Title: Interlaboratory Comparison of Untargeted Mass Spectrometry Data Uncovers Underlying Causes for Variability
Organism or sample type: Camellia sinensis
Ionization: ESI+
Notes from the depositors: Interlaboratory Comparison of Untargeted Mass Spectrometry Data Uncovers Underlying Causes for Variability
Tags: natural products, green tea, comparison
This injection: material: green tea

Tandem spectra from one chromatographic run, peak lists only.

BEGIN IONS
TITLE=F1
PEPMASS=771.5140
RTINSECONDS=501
177.115 33
184.072 100
END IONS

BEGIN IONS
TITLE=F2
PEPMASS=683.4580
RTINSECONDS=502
683.341 1
683.433 100
683.512 1
END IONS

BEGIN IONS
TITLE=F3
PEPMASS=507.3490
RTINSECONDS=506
176.993 24
195.005 100
313.273 51
371.164 80
385.110 19
415.226 24
424.140 73
425.149 47
426.143 88
467.316 18
469.332 21
489.256 45
END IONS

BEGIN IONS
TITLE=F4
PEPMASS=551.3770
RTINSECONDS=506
133.086 51
313.180 100
371.166 88
509.332 97
535.454 74
536.459 53
END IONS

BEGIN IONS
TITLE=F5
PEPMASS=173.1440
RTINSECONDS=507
91.055 2
117.074 2
129.069 2
131.086 100
132.090 11
133.100 1
135.048 3
149.024 1
158.082 2
END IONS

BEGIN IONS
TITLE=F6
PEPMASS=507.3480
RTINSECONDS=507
176.993 28
195.004 98
313.273 44
314.275 15
371.164 54
385.115 15
415.216 24
424.146 63
425.147 51
426.142 100
428.137 14
449.300 13
467.315 57
489.262 25
END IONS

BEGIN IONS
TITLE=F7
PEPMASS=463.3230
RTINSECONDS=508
155.010 22
313.273 100
403.299 8
421.325 8
449.263 39
449.309 13
END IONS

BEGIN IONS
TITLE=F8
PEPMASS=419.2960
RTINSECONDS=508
71.086 42
111.118 25
146.984 52
149.024 80
221.059 36
231.172 19
321.140 74
341.269 100
403.324 18
405.173 36
END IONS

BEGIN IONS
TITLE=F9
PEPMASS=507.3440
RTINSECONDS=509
176.993 24
195.004 34
313.273 26
371.163 38
385.118 11
415.220 12
424.147 35
425.146 24
426.141 41
427.146 10
428.142 15
449.305 11
467.314 100
468.317 36
END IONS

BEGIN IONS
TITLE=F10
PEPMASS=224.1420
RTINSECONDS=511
58.065 5
60.080 5
79.054 5
91.055 3
93.070 26
94.073 4
100.111 2
101.949 4
101.959 5
119.048 3
121.065 36
143.119 3
165.055 100
166.057 13
END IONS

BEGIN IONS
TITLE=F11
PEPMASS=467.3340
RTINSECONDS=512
109.100 7
155.010 30
193.024 6
211.039 6
313.274 100
314.282 20
371.161 7
385.180 7
403.298 7
425.312 10
449.268 42
449.312 9
450.279 11
450.302 6
END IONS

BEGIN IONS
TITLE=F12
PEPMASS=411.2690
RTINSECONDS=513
112.076 5
129.103 11
129.112 2
130.050 3
133.085 2
157.098 10
158.081 4
171.103 3
175.109 20
360.323 2
371.162 100
372.166 26
373.151 3
373.176 2
END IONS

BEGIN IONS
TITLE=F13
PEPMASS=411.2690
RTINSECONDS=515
175.109 5
371.163 100
372.166 20
373.157 7
END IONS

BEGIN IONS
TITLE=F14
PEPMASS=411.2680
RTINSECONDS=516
107.089 1
112.078 3
114.085 1
114.095 1
126.039 1
149.133 1
194.109 1
327.073 1
369.169 1
370.130 1
371.162 100
372.166 19
373.160 8
374.159 1
END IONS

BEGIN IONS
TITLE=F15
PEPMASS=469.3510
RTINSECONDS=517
189.167 24
217.159 33
233.150 28
235.172 40
317.203 30
371.164 23
423.324 100
424.330 36
451.322 22
END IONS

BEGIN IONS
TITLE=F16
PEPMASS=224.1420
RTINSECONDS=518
58.065 2
79.053 8
83.084 3
93.070 36
94.073 2
100.111 3
119.048 5
121.066 30
122.070 3
137.960 3
138.969 2
141.936 3
165.056 100
166.057 7
END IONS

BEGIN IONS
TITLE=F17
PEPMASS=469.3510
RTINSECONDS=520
189.164 24
217.158 34
233.155 20
235.168 60
317.208 22
423.325 100
424.328 31
END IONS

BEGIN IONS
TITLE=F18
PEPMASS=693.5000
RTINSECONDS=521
89.059 29
133.088 20
371.164 100
421.334 26
421.358 29
473.303 27
481.365 36
497.381 20
499.382 44
517.389 27
596.471 21
675.299 17
END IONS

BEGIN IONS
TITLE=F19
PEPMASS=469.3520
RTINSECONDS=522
189.166 17
207.176 10
217.159 8
233.152 9
235.169 100
236.173 14
245.154 5
263.168 9
423.324 33
423.342 11
424.328 12
451.316 15
451.337 6
452.329 5
END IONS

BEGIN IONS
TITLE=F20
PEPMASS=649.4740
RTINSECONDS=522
184.072 40
631.438 57
633.403 100
634.411 61
END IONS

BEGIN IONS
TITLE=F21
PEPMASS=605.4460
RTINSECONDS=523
109.101 6
133.089 6
371.162 17
379.282 100
380.286 10
381.297 7
391.221 6
483.086 8
587.285 6
591.428 8
END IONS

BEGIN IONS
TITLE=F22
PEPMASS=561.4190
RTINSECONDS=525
339.287 30
419.140 23
425.222 19
481.094 96
483.085 41
522.391 23
523.397 100
END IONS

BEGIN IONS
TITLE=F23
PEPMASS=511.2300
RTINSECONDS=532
89.060 11
149.136 13
339.288 89
339.302 25
340.296 27
371.161 100
372.162 32
372.182 14
373.158 19
409.067 11
469.326 12
470.334 14
475.284 17
476.292 14
END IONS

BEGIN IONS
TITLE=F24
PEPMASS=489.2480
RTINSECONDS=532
81.033 6
89.062 4
105.070 100
106.074 10
119.049 22
142.949 13
143.085 8
164.929 5
293.096 6
339.294 11
365.143 20
371.161 33
372.169 6
410.123 5
END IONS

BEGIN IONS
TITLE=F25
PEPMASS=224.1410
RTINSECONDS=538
79.056 8
83.085 4
91.055 2
93.071 25
94.071 6
100.070 2
100.112 3
101.953 2
119.051 4
121.064 36
143.122 3
165.055 100
166.059 10
183.030 3
END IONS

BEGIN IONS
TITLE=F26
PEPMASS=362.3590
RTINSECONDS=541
83.086 29
97.101 9
98.098 17
100.112 100
111.117 14
133.100 9
161.134 11
182.153 18
245.226 35
263.235 19
280.264 50
281.272 10
321.241 11
345.294 10
END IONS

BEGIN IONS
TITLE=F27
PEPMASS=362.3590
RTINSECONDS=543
83.088 20
95.086 17
100.113 100
101.116 12
121.102 12
133.101 13
135.119 13
196.175 17
245.233 14
263.236 13
280.264 28
294.284 12
320.247 14
321.239 15
END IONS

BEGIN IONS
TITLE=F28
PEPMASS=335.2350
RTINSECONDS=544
55.054 27
69.070 24
95.084 32
97.102 33
109.103 40
111.118 37
123.124 31
149.137 24
195.102 64
252.841 35
252.882 100
254.873 18
256.269 47
321.312 25
END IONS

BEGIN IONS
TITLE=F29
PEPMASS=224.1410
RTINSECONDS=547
58.064 3
71.086 2
77.041 2
79.056 8
91.053 3
93.070 30
94.073 3
100.113 9
101.950 2
119.051 6
121.066 31
165.055 100
166.060 14
207.035 2
END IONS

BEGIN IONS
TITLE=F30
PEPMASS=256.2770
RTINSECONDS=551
74.059 32
88.079 100
102.092 92
116.107 56
END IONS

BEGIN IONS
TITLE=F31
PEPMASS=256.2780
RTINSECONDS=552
69.069 18
88.076 100
102.091 76
116.106 45
130.125 19
136.933 25
189.134 19
213.163 45
END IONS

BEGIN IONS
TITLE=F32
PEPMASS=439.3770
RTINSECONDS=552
81.070 16
95.085 29
109.101 35
123.117 43
137.134 100
179.180 36
215.179 22
241.195 17
243.211 23
255.211 18
259.169 38
357.146 32
393.352 84
394.354 24
END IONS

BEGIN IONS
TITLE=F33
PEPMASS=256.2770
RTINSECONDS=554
58.062 41
83.087 34
88.076 100
93.069 26
100.077 24
102.092 89
109.105 38
116.108 61
121.100 34
133.101 24
136.933 49
137.136 32
171.076 38
240.269 34
END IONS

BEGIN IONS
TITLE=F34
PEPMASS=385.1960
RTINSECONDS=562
91.059 30
105.067 46
164.930 54
191.195 33
212.138 28
324.324 100
325.329 44
338.381 26
343.135 85
344.133 35
345.224 62
347.247 46
367.332 29
368.388 40
END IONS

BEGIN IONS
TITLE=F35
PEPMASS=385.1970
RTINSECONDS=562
98.891 27
105.070 100
123.115 25
131.088 38
149.027 28
164.935 30
166.055 26
281.250 31
324.324 100
325.329 28
343.132 30
368.383 27
369.239 37
385.196 63
END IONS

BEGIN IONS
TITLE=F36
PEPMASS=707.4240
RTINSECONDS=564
706.508 2
707.398 100
707.490 5
END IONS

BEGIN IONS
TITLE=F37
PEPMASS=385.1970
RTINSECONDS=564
105.071 74
107.087 43
111.085 27
149.097 26
161.132 26
164.929 66
191.060 28
201.169 29
307.167 76
324.327 100
347.240 39
367.333 32
368.320 26
368.387 75
END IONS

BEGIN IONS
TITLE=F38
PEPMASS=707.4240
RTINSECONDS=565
706.516 1
707.319 1
707.398 100
707.480 4
END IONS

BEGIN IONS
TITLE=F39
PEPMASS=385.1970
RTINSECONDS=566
95.086 30
105.071 33
125.097 25
136.059 23
203.177 19
247.244 48
324.309 21
324.329 100
325.252 22
325.328 48
343.142 26
347.238 28
368.386 20
385.203 45
END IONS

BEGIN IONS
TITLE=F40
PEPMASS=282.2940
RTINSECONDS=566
81.071 33
83.086 37
97.102 71
109.102 41
111.081 28
111.118 42
114.090 56
121.102 28
128.107 39
135.118 28
149.133 48
163.149 30
247.243 100
265.253 94
END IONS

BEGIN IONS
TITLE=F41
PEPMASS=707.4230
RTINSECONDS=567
706.475 1
706.520 2
707.397 100
707.489 5
END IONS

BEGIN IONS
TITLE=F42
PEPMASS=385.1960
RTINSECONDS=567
125.096 53
149.022 79
157.092 30
164.929 57
265.891 47
324.324 100
325.319 50
339.295 33
343.137 65
347.201 32
347.247 84
350.324 34
366.343 34
368.391 62
END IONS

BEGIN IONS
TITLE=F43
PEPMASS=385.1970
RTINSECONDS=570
97.105 34
105.072 51
142.047 34
144.088 34
179.798 35
221.193 40
278.990 52
283.998 33
324.330 100
325.275 39
343.128 60
365.394 64
366.340 44
368.387 61
END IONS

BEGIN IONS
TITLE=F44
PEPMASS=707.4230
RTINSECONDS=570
385.178 100
END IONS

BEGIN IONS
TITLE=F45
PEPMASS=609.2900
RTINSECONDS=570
217.117 4
221.083 15
281.052 13
282.053 6
283.270 9
326.303 5
355.070 100
356.073 30
357.068 16
415.034 4
463.302 11
511.139 8
527.111 9
591.261 8
END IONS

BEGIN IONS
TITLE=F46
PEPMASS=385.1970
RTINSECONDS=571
58.991 36
89.059 42
109.105 39
187.155 35
207.207 37
324.319 84
324.331 43
325.320 100
342.288 31
343.137 34
360.288 36
370.395 31
END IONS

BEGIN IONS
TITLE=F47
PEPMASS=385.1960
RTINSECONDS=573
105.071 29
111.114 26
129.054 29
161.031 32
199.140 27
247.238 25
297.170 28
303.898 25
324.325 100
325.336 26
338.313 39
343.131 30
345.716 52
347.245 31
END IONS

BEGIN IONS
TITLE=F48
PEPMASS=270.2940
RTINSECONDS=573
57.071 5
71.086 19
116.106 2
158.155 100
159.156 10
END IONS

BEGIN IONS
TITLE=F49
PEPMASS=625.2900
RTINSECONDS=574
89.058 26
133.089 27
385.174 34
401.152 28
505.132 35
527.120 100
528.127 30
538.249 56
539.258 41
565.240 64
566.253 66
581.284 43
607.253 97
608.266 32
END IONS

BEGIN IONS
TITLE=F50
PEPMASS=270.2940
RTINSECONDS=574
57.070 3
71.086 12
158.154 100
159.158 9
END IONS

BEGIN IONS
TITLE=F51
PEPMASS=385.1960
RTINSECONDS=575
95.087 33
113.063 14
120.095 14
136.118 16
164.930 14
247.246 100
324.325 64
326.965 17
343.130 17
347.230 15
366.333 37
367.332 33
368.340 23
368.384 16
END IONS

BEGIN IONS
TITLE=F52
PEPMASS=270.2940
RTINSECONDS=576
57.071 2
62.059 3
71.085 18
72.088 2
88.021 2
88.076 4
149.131 2
158.155 100
159.159 6
170.076 2
228.229 3
END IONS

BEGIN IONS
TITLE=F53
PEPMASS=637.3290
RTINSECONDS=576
196.133 4
214.147 2
283.266 3
311.279 2
385.179 3
393.076 2
470.156 2
525.182 16
526.185 5
527.333 2
581.243 100
582.246 35
583.252 6
623.506 2
END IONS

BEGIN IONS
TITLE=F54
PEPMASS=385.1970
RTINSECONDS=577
105.073 72
111.043 20
119.083 15
129.059 27
163.149 14
247.248 24
259.247 18
324.324 100
343.136 43
344.129 20
347.221 15
348.304 15
349.268 15
368.382 16
END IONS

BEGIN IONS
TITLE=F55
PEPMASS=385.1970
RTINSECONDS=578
105.069 29
108.090 16
149.022 17
164.933 44
296.322 36
302.857 22
324.329 100
343.227 30
344.136 20
347.316 17
351.284 16
367.236 19
END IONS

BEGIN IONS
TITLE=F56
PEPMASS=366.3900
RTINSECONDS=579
109.103 4
164.931 2
284.295 100
285.298 17
286.304 2
324.324 9
325.326 3
326.966 3
327.074 3
330.312 4
END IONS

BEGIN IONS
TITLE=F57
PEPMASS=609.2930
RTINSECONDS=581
89.060 6
133.087 7
221.085 21
281.051 10
355.069 72
356.069 24
357.069 11
415.035 6
463.302 6
531.235 17
559.231 10
591.260 100
592.263 42
593.262 9
END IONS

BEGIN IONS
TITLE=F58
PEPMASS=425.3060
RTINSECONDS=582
281.137 4
301.142 7
315.122 12
343.128 3
365.193 20
366.194 4
385.179 100
386.182 22
387.175 6
END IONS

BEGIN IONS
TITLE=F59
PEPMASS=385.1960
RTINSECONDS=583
95.088 27
105.069 28
149.022 100
164.930 26
167.038 24
195.135 26
228.268 28
323.130 30
324.309 27
324.331 98
325.341 23
343.133 67
344.136 37
366.337 63
END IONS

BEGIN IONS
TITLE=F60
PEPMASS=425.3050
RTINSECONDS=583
95.085 2
239.236 2
281.137 3
301.141 4
315.117 4
343.132 4
365.194 18
366.197 4
385.178 100
385.240 2
386.181 22
387.178 7
END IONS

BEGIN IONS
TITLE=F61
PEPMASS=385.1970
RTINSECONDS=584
57.069 47
164.935 75
167.038 44
195.137 36
228.268 43
271.078 37
324.325 100
325.330 38
343.129 60
343.144 39
347.248 55
366.268 34
366.339 57
367.329 91
END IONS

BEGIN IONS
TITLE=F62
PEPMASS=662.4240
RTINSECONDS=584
311.302 17
385.178 16
495.267 17
551.327 47
607.392 100
608.401 40
620.447 14
END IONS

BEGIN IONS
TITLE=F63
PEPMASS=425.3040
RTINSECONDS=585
83.086 3
97.102 2
271.209 2
281.134 3
301.143 4
315.123 5
324.331 2
343.132 5
365.193 20
366.199 2
383.188 2
385.178 100
386.182 25
387.176 7
END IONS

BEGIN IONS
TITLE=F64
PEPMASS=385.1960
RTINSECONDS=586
91.053 25
100.076 27
107.967 29
149.022 37
164.930 29
247.243 34
324.319 100
325.329 32
343.138 29
344.137 25
367.332 32
385.199 98
END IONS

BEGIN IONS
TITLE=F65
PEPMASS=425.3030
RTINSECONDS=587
239.236 1
281.137 3
301.140 4
311.296 1
315.120 4
324.328 2
343.134 3
365.193 14
366.195 4
369.152 1
385.178 100
385.230 1
386.182 20
387.179 6
END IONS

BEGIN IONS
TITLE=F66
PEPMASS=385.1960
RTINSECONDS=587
105.074 17
107.967 30
121.102 16
142.951 20
164.932 48
180.900 20
281.059 18
324.325 100
343.135 50
345.128 17
361.360 19
366.339 17
367.326 17
368.376 22
END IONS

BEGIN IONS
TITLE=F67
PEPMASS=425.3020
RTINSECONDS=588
281.134 5
301.136 3
301.151 2
315.121 2
343.132 3
365.193 14
366.199 4
383.178 2
383.238 10
384.235 4
385.178 100
385.232 6
386.180 24
387.176 8
END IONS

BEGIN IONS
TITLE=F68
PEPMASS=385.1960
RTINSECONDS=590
69.067 62
105.067 58
149.023 84
164.928 56
180.908 57
248.245 69
283.270 90
324.325 100
325.329 66
343.130 52
344.140 100
345.232 89
346.241 60
END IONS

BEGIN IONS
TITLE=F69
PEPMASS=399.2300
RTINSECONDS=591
57.069 36
156.137 100
199.074 74
243.072 69
283.264 44
296.294 47
299.163 46
311.294 34
357.148 60
358.148 39
END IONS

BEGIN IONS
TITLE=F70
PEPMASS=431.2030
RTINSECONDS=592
85.103 19
149.025 31
156.139 45
210.092 36
211.099 19
243.072 100
244.079 83
311.289 14
321.146 21
332.114 26
355.282 25
367.238 73
368.246 16
393.298 23
END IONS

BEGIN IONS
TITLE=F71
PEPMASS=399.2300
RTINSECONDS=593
57.069 22
101.097 25
143.011 18
156.138 41
185.082 31
199.072 100
243.072 47
283.261 77
296.296 47
297.296 19
299.159 62
311.295 35
357.144 60
358.145 47
END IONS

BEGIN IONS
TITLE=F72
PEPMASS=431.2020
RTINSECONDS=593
71.086 57
85.101 31
149.022 53
156.138 54
210.091 37
243.074 100
244.080 65
311.292 43
312.295 34
321.143 66
355.280 46
367.239 56
368.237 28
393.301 66
END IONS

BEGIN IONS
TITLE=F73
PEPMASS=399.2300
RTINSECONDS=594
57.070 19
101.099 36
129.019 19
156.141 51
171.139 18
185.081 33
199.074 100
243.071 30
283.263 66
296.296 33
299.163 65
311.292 54
357.146 85
358.150 58
END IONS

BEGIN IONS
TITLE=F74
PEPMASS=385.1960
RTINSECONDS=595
71.085 27
107.966 46
149.023 29
301.204 33
324.328 100
343.131 90
343.221 21
344.138 37
344.286 20
347.274 19
367.336 47
END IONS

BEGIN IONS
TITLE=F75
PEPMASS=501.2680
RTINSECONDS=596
142.949 40
281.052 40
381.299 28
385.176 100
463.191 31
463.286 31
469.357 44
END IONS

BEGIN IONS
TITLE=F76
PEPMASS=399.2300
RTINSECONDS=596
156.138 45
171.137 18
185.084 22
199.074 100
243.069 17
283.264 71
296.296 35
299.162 41
311.296 42
315.158 17
357.148 85
358.145 37
358.158 23
359.217 15
END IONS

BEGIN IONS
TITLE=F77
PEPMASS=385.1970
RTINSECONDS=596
105.068 33
107.965 64
109.102 43
149.022 67
149.129 26
301.206 58
324.327 99
325.319 34
343.136 100
344.139 27
345.238 32
356.371 26
367.323 29
367.343 99
END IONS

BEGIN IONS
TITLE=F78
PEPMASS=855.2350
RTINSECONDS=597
283.018 100
373.101 28
597.487 27
END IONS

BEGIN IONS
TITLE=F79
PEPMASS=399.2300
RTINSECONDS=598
57.070 18
101.098 21
156.139 36
185.079 20
199.073 100
243.072 18
283.263 73
296.294 36
299.161 68
311.298 61
357.144 71
357.158 26
358.148 58
380.350 27
END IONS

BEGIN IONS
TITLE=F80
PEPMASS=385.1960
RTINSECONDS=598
81.070 40
95.085 31
99.090 31
107.968 29
164.932 28
192.943 28
301.215 41
324.326 100
324.338 34
343.134 42
344.134 55
347.176 27
367.217 53
367.335 98
END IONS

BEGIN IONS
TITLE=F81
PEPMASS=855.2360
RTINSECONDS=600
283.019 100
357.069 24
373.103 23
597.483 27
853.579 21
END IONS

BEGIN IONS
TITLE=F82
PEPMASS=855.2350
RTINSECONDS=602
283.018 100
357.068 29
373.098 40
END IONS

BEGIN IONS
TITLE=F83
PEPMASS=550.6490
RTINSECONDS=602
133.086 44
313.181 59
385.179 100
386.180 32
509.312 35
511.386 40
END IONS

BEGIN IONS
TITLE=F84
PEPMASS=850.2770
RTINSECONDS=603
223.064 14
281.051 25
297.081 15
341.018 16
355.069 84
356.069 29
357.066 16
371.102 100
372.102 33
373.099 21
429.089 37
430.089 16
445.119 45
446.120 20
END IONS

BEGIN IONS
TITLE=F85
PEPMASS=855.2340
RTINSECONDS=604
283.019 100
357.067 38
END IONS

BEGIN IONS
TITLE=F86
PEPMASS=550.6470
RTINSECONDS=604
313.181 71
385.178 100
511.386 35
END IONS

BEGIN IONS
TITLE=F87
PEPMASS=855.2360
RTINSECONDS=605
283.018 100
357.069 45
373.100 50
END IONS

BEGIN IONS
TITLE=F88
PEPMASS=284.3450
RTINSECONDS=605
88.075 63
240.232 86
268.980 100
END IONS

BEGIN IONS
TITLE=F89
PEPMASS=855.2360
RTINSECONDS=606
283.019 100
357.069 35
373.101 33
END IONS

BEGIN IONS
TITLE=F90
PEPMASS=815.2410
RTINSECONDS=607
147.066 8
221.084 25
222.084 5
281.051 37
282.051 11
283.050 6
341.017 10
355.070 100
356.071 32
357.068 18
415.037 10
429.088 10
430.090 5
813.568 6
END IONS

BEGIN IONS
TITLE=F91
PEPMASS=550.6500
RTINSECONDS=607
313.180 100
385.177 83
END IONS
